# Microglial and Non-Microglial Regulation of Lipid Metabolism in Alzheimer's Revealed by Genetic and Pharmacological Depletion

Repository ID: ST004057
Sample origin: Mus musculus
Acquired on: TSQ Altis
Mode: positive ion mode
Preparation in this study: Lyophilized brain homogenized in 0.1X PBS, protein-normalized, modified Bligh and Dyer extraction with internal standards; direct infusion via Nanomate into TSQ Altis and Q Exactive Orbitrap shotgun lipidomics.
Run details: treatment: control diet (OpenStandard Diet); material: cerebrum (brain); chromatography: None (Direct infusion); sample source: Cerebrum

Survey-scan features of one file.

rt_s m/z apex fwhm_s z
5 500.4 3.6e5 17 -
5 948.0 2.4e5 10 -
6 927.4 3.4e5 19 -
7 955.5 3.8e5 6 -
7 641.0 3.2e5 11 -
7 537.8 2.6e5 5 -
7 988.4 1.7e5 6 -
9 916.8 6.5e5 4 -
9 920.7 5.1e5 4 -
9 584.4 4.1e5 19 -
9 952.2 1.9e5 10 -
9 986.1 1.8e5 13 -
10 889.7 7.4e5 4 -
10 508.8 5.3e5 8 -
10 540.4 3.0e5 16 -
10 918.3 2.0e5 8 -
11 595.6 1.1e6 6 -
11 593.1 1.0e6 9 -
11 597.6 5.4e5 6 -
11 559.1 5.1e5 10 -
11 625.5 4.3e5 17 -
11 713.1 1.7e5 8 -
12 934.9 4.4e5 8 -
12 610.5 2.9e5 20 -
12 873.3 1.8e5 15 -
14 859.2 1.8e5 14 -
15 890.2 2.0e5 17 -
15 593.9 1.9e5 15 -
16 674.9 4.7e5 8 -
16 549.1 3.2e5 10 -
16 924.1 2.1e5 20 1
17 640.3 3.2e5 17 -
17 651.2 2.4e5 27 -
17 943.3 2.2e5 9 -
17 954.1 2.0e5 14 -
18 510.7 2.8e5 10 -
18 936.9 2.2e5 25 -
18 951.4 1.9e5 20 -
18 903.4 1.9e5 14 -
19 685.0 3.3e5 13 -
19 685.8 3.0e5 12 -
19 748.0 2.5e5 13 -
19 872.9 2.1e5 10 -
19 953.3 1.9e5 12 -
19 945.1 1.9e5 17 -
19 983.5 1.7e5 13 -
20 972.0 4.0e5 5 -
20 889.7 2.6e5 303 -
20 949.9 2.0e5 16 -
21 954.9 3.0e5 20 -
21 989.8 2.5e5 18 -
21 922.4 2.2e5 31 -
21 951.8 2.1e5 27 -
21 948.0 2.1e5 14 1
22 530.6 3.3e5 13 -
22 653.2 3.2e5 7 -
22 874.6 2.4e5 24 -
22 719.0 2.3e5 13 -
22 543.7 2.2e5 12 -
22 996.4 1.9e5 24 -
22 666.2 1.9e5 13 -
23 871.3 3.1e5 7 -
23 963.8 2.3e5 20 -
23 931.1 2.2e5 17 -
23 958.0 2.2e5 8 1
23 878.1 2.0e5 6 -
23 906.3 1.9e5 16 -
23 583.9 1.9e5 6 -
23 562.9 1.7e5 7 -
24 987.7 4.6e5 4 -
24 523.0 2.9e5 12 -
24 565.5 2.4e5 19 -
24 541.7 2.3e5 12 -
24 592.0 2.2e5 6 -
24 624.6 2.0e5 7 -
24 960.0 2.0e5 13 -
24 966.5 1.8e5 44 -
25 689.7 3.6e5 12 -
25 882.6 2.6e5 16 -
25 639.0 2.4e5 6 -
25 912.5 2.2e5 18 -
25 591.3 2.2e5 13 -
25 984.7 2.0e5 20 -
25 641.9 1.9e5 10 -
26 685.6 1.0e6 7 -
26 824.2 2.8e5 8 -
26 826.3 2.7e5 11 -
26 938.5 2.5e5 13 -
26 990.1 2.4e5 19 -
26 852.9 2.4e5 20 -
26 526.7 2.1e5 6 -
27 698.2 1.8e5 5 -
27 909.0 1.8e5 14 -
28 959.7 3.9e5 8 -
28 891.7 3.7e5 8 1
28 639.8 2.3e5 11 -
28 572.8 2.2e5 7 -
29 553.6 2.4e5 6 -
29 908.4 2.0e5 12 -
29 667.9 1.8e5 11 -
